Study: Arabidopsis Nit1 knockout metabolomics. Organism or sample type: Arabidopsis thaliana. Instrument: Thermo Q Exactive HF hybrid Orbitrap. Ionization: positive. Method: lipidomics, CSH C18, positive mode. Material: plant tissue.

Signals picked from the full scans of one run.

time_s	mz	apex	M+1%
6	149.023	2.5e6	-
10	149.023	2.4e6	-
14	149.023	2.6e6	-
18	149.023	2.4e6	-
18	163.133	1.4e6	-
23	399.122	4.4e6	-
23	252.109	4.3e6	-
23	741.224	3.9e6	-
23	149.023	3.6e6	-
23	202.126	3.2e6	-
23	236.168	2.7e6	-
23	160.076	2.7e6	-
23	400.146	2.1e6	-
23	349.088	1.5e6	-
23	372.114	5.9e5	-
23	132.048	5.0e5	-
23	433.113	2.7e6	21
23	194.085	2.1e6	-
23	175.108	1.9e6	-
23	625.177	1.5e6	38
23	237.069	1.4e6	-
23	191.103	1.1e6	-
23	315.122	1.1e6	-
23	617.149	8.8e5	-
23	197.063	7.7e5	-
23	287.055	7.5e5	-
24	218.046	4.9e6	-
24	381.080	4.4e6	-
24	332.134	4.3e6	-
24	299.116	2.2e6	-
24	203.053	1.4e6	-
24	158.081	1.3e6	-
24	137.063	1.3e6	-
24	198.097	9.3e5	-
24	282.155	8.7e5	-
24	180.069	8.6e5	-
24	258.098	8.0e5	-
24	232.041	7.9e5	-
24	213.091	7.2e5	-
24	373.128	6.7e5	-
24	570.218	6.3e5	-
24	663.132	5.9e5	-
24	387.128	5.3e5	-
24	313.032	5.1e6	11
24	136.079	4.9e6	-
24	633.121	4.7e6	31
24	575.176	4.4e6	33
24	617.126	4.2e6	27
24	369.118	4.1e6	21
24	185.032	3.3e6	-
24	813.258	3.1e6	-
24	303.084	3.0e6	-
24	373.080	2.7e6	30
24	381.095	2.7e6	16
24	321.096	2.5e6	-
24	808.303	2.5e6	49
24	180.087	2.4e6	-
24	362.064	2.0e6	26
24	591.147	1.9e6	-
24	319.079	1.7e6	-
24	392.074	1.7e6	-
24	146.092	1.7e6	-
24	291.084	1.7e6	-
24	535.181	1.5e6	35
24	379.043	1.4e6	-
24	136.062	1.4e6	-
24	364.083	1.4e6	-
24	249.037	1.4e6	-
24	338.064	1.3e6	-
24	365.067	1.3e6	-
24	302.135	1.2e6	-
24	615.169	1.0e6	-
24	372.927	9.5e5	-
24	307.079	9.5e5	-
24	610.213	8.5e5	-
24	327.048	8.5e5	-
24	339.085	8.4e5	-
24	360.165	8.2e5	-
24	355.179	7.8e5	-
24	341.818	7.4e5	-
24	150.095	7.3e5	-
24	258.074	7.0e5	-
24	158.092	6.4e5	-
24	371.074	6.3e5	-
24	487.192	6.3e5	-
24	263.017	6.3e5	-
24	538.229	5.6e5	-
24	377.074	5.6e5	-
24	389.158	5.3e5	-
24	145.050	5.0e5	-
24	480.127	5.0e5	-
24	437.078	4.9e5	-
24	271.976	4.5e6	-
24	192.142	3.7e6	9
24	261.156	2.6e6	-
24	393.135	2.4e6	-
24	240.866	1.9e6	-
24	178.126	1.5e6	-
24	254.161	1.3e6	-
24	293.182	1.0e6	-
24	256.002	9.3e5	-
24	296.066	8.7e5	-
24	150.007	6.3e5	-
24	159.124	5.2e5	-
24	352.047	4.8e5	-
25	290.847	5.2e6	-
25	173.140	4.4e6	10
25	223.876	2.5e6	-
25	307.177	2.1e6	-
25	132.126	1.8e6	-
25	145.145	1.4e6	-
25	236.905	1.4e6	-
25	222.988	1.3e6	-
25	538.132	1.3e6	32
25	230.098	1.1e6	-
25	150.078	1.1e6	-
25	141.913	8.5e5	-
25	241.155	7.0e5	-
25	416.999	6.1e5	-
25	291.182	5.8e5	-
25	518.206	5.6e5	-
25	457.233	4.9e5	-
25	252.046	4.7e6	11
25	151.035	1.9e6	7
25	233.132	1.8e6	-
25	148.114	1.8e6	-
25	130.098	1.5e6	-
25	132.102	1.3e6	-
25	202.030	1.2e6	-
25	156.042	9.7e5	-
25	170.066	9.7e5	-
25	188.176	8.7e5	-
25	189.160	7.1e5	-
25	133.061	6.7e5	-
25	213.075	6.7e5	-
25	147.118	5.0e5	-
25	198.035	2.9e6	-
25	170.004	2.1e6	-
25	166.086	2.1e6	-
25	147.047	1.9e6	-
25	189.052	1.5e6	-
25	220.118	1.4e6	-
25	203.014	1.3e6	-
25	165.058	1.1e6	-
25	233.079	9.8e5	-
25	168.046	7.9e5	-
25	164.074	6.3e5	-
25	239.149	5.5e5	-
26	129.037	5.3e6	6
26	132.048	1.5e6	-
26	195.123	1.2e6	-
26	147.063	1.1e6	-
26	170.081	9.8e5	-
26	191.121	2.4e6	5
26	277.032	1.9e6	-
26	305.100	1.1e6	-
26	299.053	1.1e6	-
26	229.038	9.6e5	-
26	200.074	9.4e5	-
27	344.053	4.1e6	15
27	259.048	3.4e6	13
27	358.113	2.5e6	13
27	226.066	2.3e6	-
27	392.074	2.2e6	19
27	323.053	1.9e6	-
27	349.126	1.5e6	-
27	387.142	1.5e6	-
27	439.137	9.9e5	-
27	371.147	9.1e5	-
27	399.153	7.4e5	-
27	397.126	6.6e5	-
27	275.043	5.7e5	-
27	256.077	5.5e5	-
27	407.147	5.0e5	-
27	323.090	4.9e5	-
27	389.157	4.9e5	-
27	212.051	4.9e5	-
27	517.203	4.8e6	23
27	575.176	4.1e6	33
27	369.118	3.6e6	18
27	191.143	3.2e6	-
27	829.232	3.2e6	46
27	209.154	2.7e6	-
27	808.303	2.5e6	-
27	387.202	1.8e6	21
27	133.101	1.8e6	-
27	225.149	1.5e6	14
27	137.096	1.2e6	-
27	427.173	1.2e6	33
27	319.115	1.1e6	-
27	610.213	1.1e6	-
27	180.102	9.1e5	-
27	189.127	8.5e5	-
27	257.102	7.8e5	-
27	162.055	7.8e5	-
27	437.121	7.7e5	-
27	378.095	7.7e5	-
27	423.142	6.9e5	-
27	369.191	6.9e5	-
27	439.223	6.6e5	-
27	237.112	6.5e5	-
27	406.244	6.3e5	-
27	170.165	5.9e5	-
27	363.142	5.5e5	-
27	210.062	5.3e5	-
27	305.150	5.2e5	-
27	559.288	4.7e6	23
27	404.228	3.9e6	23
27	229.155	3.5e6	-
27	464.213	3.3e6	18
27	221.092	2.7e6	-
27	371.207	2.4e6	24
27	404.192	2.2e6	15
27	192.066	2.2e6	9
27	218.121	2.0e6	-
27	172.133	1.9e6	-
27	561.305	1.7e6	-
27	406.208	1.6e6	27
27	335.160	1.3e6	-
27	239.092	1.3e6	-
27	195.062	1.2e6	-
27	432.260	1.2e6	-
27	193.126	1.2e6	-
27	538.133	1.1e6	-
27	221.121	1.0e6	-
27	427.137	1.0e6	-
27	323.124	9.8e5	-
27	302.124	9.0e5	-
27	416.264	8.9e5	-
27	233.169	8.4e5	-
27	170.118	7.7e5	-
27	379.097	7.6e5	-
27	203.110	7.4e5	-
27	380.192	7.2e5	-
27	813.257	7.0e5	-
27	503.322	6.9e5	-
27	323.258	6.7e5	-
27	194.117	6.6e5	-
27	351.155	6.5e5	-
27	149.096	6.1e5	-
27	209.117	5.8e5	-
27	401.121	5.5e5	-
27	270.218	5.3e5	-
27	263.176	5.0e5	-
27	183.102	4.8e5	-
27	305.248	4.7e5	-
28	240.082	4.7e6	14
28	353.134	3.3e6	17
28	133.076	2.5e6	-
28	146.060	2.2e6	-
28	409.183	2.0e6	22
28	259.108	1.5e6	-
28	235.181	1.5e6	-
28	191.082	1.2e6	-
28	297.064	1.2e6	-
28	214.101	9.4e5	-
28	191.110	8.5e5	-
28	543.315	8.5e5	-
28	166.016	7.3e5	-
28	201.142	7.0e5	-
28	393.189	6.5e5	-
28	201.066	6.3e5	-
28	217.988	6.2e5	-
28	229.144	5.3e5	-
28	186.149	4.7e5	-
28	247.184	5.0e6	11
28	355.064	4.4e6	-
28	381.166	4.2e6	23
28	289.231	2.3e6	-
28	258.134	2.2e6	-
28	138.128	1.9e6	-
28	200.018	1.5e6	-
28	182.027	1.2e6	-
28	144.048	1.1e6	-
28	279.063	1.1e6	-
28	286.165	9.7e5	-
28	303.247	7.1e5	-
28	198.149	5.8e5	-
28	265.141	5.7e5	-
28	167.107	5.2e5	-
29	205.097	3.5e6	-
29	235.148	1.4e6	-
29	224.108	9.8e5	-
29	273.124	9.5e5	-
29	311.079	7.0e5	-
29	150.095	6.6e5	-
29	200.128	6.2e5	-
29	128.053	3.9e6	-
29	242.175	2.9e6	-
29	212.165	1.8e6	-
29	236.113	1.8e6	-
29	212.092	1.6e6	-
29	239.128	1.5e6	-
29	230.007	1.5e6	-
29	251.185	1.3e6	-
29	230.175	1.2e6	-
29	235.073	7.3e5	-
29	149.117	6.5e5	-
29	214.144	6.2e5	-
29	214.033	6.1e5	-
29	187.058	6.0e5	-
29	277.084	5.5e5	-
29	256.155	5.4e5	-
29	237.109	4.3e6	-
29	200.165	2.0e6	-
29	193.050	1.2e6	-
29	133.068	1.0e6	-
29	179.107	9.9e5	-
29	447.176	8.7e5	-
29	423.203	7.7e5	-
29	284.186	6.4e5	-
30	209.201	4.0e6	13
30	261.254	7.9e5	-
30	144.982	6.2e5	-
30	168.102	1.1e6	-
30	309.227	9.2e5	-
31	289.249	4.5e6	17
31	163.133	3.5e6	6
31	282.147	1.8e6	14
31	266.173	1.8e6	-
31	251.125	1.5e6	-
31	207.159	1.3e6	-
31	181.122	8.7e5	-
31	213.160	6.4e5	-
31	363.182	4.9e5	-
31	180.160	4.8e5	-
31	227.128	1.0e6	13
31	214.180	9.8e5	23
31	154.123	6.8e5	-
31	246.170	5.0e5	-
31	230.212	3.6e6	13
31	243.207	1.6e6	-
31	275.269	5.1e5	-
32	225.196	2.8e6	14
32	156.084	1.3e6	-
32	242.065	1.1e6	-
32	158.097	1.1e6	-
32	258.039	1.1e6	-
32	307.188	1.0e6	-
32	130.065	7.4e5	-
33	256.170	1.2e6	25
33	291.080	5.6e5	-
33	665.405	5.2e5	47
33	273.254	3.8e6	18
33	149.023	2.4e6	-
33	223.054	1.0e6	-
33	308.207	5.4e5	23
34	250.178	2.9e6	15
34	266.152	1.9e6	17
34	193.159	7.6e5	-
34	292.264	7.3e5	-
34	211.170	7.1e5	-
34	173.165	1.4e6	-
34	187.126	1.0e6	-
35	149.023	2.4e6	-
35	305.095	4.9e5	-
35	321.203	3.9e6	18
35	272.054	3.7e6	8
35	467.189	3.3e6	-
35	170.100	3.2e6	-
35	278.136	1.2e6	-
35	335.219	7.5e5	-
35	238.089	5.9e5	-
35	244.191	5.6e5	-
35	302.135	5.2e5	-
35	279.094	3.4e6	20
35	291.196	1.4e6	19
36	237.069	3.2e6	11
36	181.122	1.2e6	8
36	272.222	8.3e5	-
36	404.207	5.3e5	-
37	141.000	2.6e6	-
37	192.138	6.4e5	10
37	272.186	5.7e5	-
37	255.159	5.4e5	-
37	229.068	6.5e5	-
38	248.114	1.2e6	-
38	160.076	1.1e6	9
39	327.008	7.9e5	-
39	329.005	7.7e5	-
39	158.154	5.5e5	-
39	275.201	3.0e6	-
39	340.249	1.4e6	20
39	257.190	1.3e6	21
39	368.280	7.1e5	-
40	149.023	3.0e6	-
40	1048.825	2.2e6	-
40	294.228	8.8e5	-
40	277.201	5.3e5	-
40	171.138	5.2e5	-
40	1052.830	7.5e5	21
40	1052.579	5.3e5	148
41	271.169	1.2e6	18
41	271.144	1.0e6	20
42	437.194	6.6e5	28
42	453.168	6.3e5	27
42	172.170	6.1e5	-
42	243.084	5.1e5	-
42	256.227	4.9e5	19
43	428.385	9.9e5	-
